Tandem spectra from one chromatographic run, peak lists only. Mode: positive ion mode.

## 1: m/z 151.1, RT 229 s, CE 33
top: 151.0. high: 123.0, 132.0. mid: 121.9, 131.0, 133.1, 149.0. low: 106.9, 124.0, 130.1, 134.1, 148.1.

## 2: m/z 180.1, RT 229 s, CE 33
top: 132.9, 134.0, 163.0. mid: 132.0, 135.0. low: 148.0, 151.1, 152.1, 161.0, 162.0, 180.1.

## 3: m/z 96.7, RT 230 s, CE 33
top: 97.0. low: 69.0.

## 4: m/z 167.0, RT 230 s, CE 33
top: 134.9. high: 150.1. mid: 121.0, 148.1, 149.0, 152.8. low: 107.0, 120.1, 123.0, 124.0, 136.0, 138.1, 139.0, 167.0.

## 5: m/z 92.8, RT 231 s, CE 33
top: 92.9. mid: 60.9. low: 64.0, 74.0, 74.9, 81.0.

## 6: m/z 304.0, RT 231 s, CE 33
top: 286.8. mid: 199.2. low: 110.9, 271.1, 285.1.

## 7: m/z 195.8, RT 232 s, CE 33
top: 163.9. mid: 163.0. low: 134.0, 149.2, 150.1, 166.9, 177.1, 178.1, 179.1, 181.8.

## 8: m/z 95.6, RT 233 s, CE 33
top: 95.8. high: 94.8.

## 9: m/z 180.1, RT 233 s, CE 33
top: 133.0, 134.0, 163.0. mid: 132.0, 135.1, 162.0. low: 147.0, 148.1, 151.1, 152.1, 160.9, 180.2.

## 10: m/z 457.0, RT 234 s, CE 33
top: 439.1. high: 191.2. mid: 209.1, 421.1. low: 133.0, 173.1, 403.4.

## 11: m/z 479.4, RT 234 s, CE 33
top: 435.4. mid: 289.1, 436.4. low: 271.1, 393.3, 394.3, 417.3, 460.4.

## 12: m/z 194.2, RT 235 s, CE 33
top: 166.1. mid: 167.1. low: 165.2.

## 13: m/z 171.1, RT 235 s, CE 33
top: 88.9. mid: 71.9, 153.0. low: 124.9, 139.1, 142.0, 151.9.

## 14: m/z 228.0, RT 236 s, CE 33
top: 211.0. low: 159.0, 195.0, 209.0.

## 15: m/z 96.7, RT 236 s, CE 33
top: 96.9. low: 68.9.

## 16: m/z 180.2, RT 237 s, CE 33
top: 132.9, 133.9. high: 163.1. mid: 132.0, 135.0. low: 148.0, 151.1, 161.0, 162.1.

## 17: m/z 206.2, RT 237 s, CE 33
top: 188.9. low: 170.0, 171.1, 187.1.

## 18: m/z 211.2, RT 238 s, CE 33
top: 193.0. high: 149.0. mid: 174.9, 177.8, 178.9, 192.1, 194.1. low: 105.1, 119.1, 126.0, 127.0, 133.1, 136.4, 137.2, 150.1, 151.1, 153.0, 155.1, 157.2, 162.7, 164.3, 165.1, 167.0, 168.9, 180.1, 182.2, 183.2, 189.9, 211.1.

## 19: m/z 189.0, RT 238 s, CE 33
top: 171.0. low: 155.9, 172.2, 188.9.

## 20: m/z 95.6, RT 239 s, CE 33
top: 96.0. low: 67.9.

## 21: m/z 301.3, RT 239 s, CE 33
top: 132.9, 134.0. low: 132.2, 270.2, 271.2.

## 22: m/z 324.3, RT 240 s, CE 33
top: 294.2. high: 190.0. mid: 293.3, 295.2. low: 172.2, 189.0, 191.0.

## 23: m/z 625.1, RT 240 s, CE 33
top: 324.3. high: 323.2. low: 325.2, 479.4.

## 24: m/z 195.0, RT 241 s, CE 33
top: 162.9. low: 177.1.

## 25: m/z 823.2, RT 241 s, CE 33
top: 538.5, 659.4. high: 660.3, 698.3, 700.4, 805.4. mid: 506.4, 536.4, 537.5, 627.3, 628.3, 661.3, 666.2, 699.5, 772.9, 789.5, 790.6, 791.7, 803.4, 804.4. low: 496.3, 611.5, 629.4, 642.9, 643.6, 658.3, 667.3, 668.5, 669.6, 670.5, 741.3, 771.3, 773.6, 778.3, 788.8, 809.4.

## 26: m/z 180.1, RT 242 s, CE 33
top: 133.0, 134.0. high: 163.1. mid: 132.1, 135.0, 162.2. low: 94.9, 148.0, 151.1, 152.1, 160.5, 161.2, 180.1.

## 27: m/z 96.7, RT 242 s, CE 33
top: 96.9. low: 69.0.

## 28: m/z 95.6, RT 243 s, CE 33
top: 96.0. high: 94.9.

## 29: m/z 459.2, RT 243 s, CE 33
top: 211.1. high: 193.1. mid: 135.1, 175.1, 423.3. low: 133.1, 231.1, 422.7, 440.7, 441.4.

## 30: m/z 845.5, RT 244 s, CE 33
top: 813.5. mid: 690.4, 722.5, 814.5. low: 541.5, 542.5, 650.6, 691.4, 723.6, 811.6, 827.5.

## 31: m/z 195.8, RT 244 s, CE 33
top: 163.8. high: 163.1. low: 134.0, 135.0, 177.1, 178.0, 178.9, 181.8.

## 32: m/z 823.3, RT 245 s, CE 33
top: 659.4, 660.4. high: 538.4, 627.4, 628.3, 805.4. mid: 506.3, 641.5, 642.5, 643.4, 661.4, 700.2, 773.4, 789.3, 791.5, 803.5, 804.4. low: 285.1, 303.4, 304.3, 495.4, 583.6, 584.5, 611.5, 629.4, 658.8, 668.5, 682.4, 790.5.

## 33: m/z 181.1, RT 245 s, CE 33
top: 163.0. mid: 132.9, 134.0. low: 125.0, 135.0.

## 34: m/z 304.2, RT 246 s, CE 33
top: 286.9. mid: 199.2, 286.3. low: 285.2.

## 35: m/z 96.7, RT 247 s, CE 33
top: 95.9. high: 96.9.

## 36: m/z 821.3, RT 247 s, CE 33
top: 659.3. high: 627.4. mid: 641.5, 803.5. low: 285.3, 303.3, 583.6, 789.3.

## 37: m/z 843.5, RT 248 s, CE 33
top: 811.4. high: 541.4, 542.3. mid: 409.3, 543.4, 767.6, 812.5. low: 363.2, 768.6.

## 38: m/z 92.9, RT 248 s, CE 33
top: 92.8. high: 60.8. low: 64.9.

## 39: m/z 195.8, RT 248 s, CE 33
top: 163.8. mid: 163.0. low: 134.0, 135.0, 167.0, 177.1, 178.0, 179.0, 181.8.

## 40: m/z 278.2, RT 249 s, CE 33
top: 233.2. mid: 90.9, 104.9, 117.0, 155.0, 191.0, 234.1. low: 179.2, 205.2.

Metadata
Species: Nicotiana tabacum
Method: LC-MS positive ion mode, Thermo LTQ
Material: leaf
Strain: White Burley
Title: M-CMV infected Nicotiana tabacum
Repository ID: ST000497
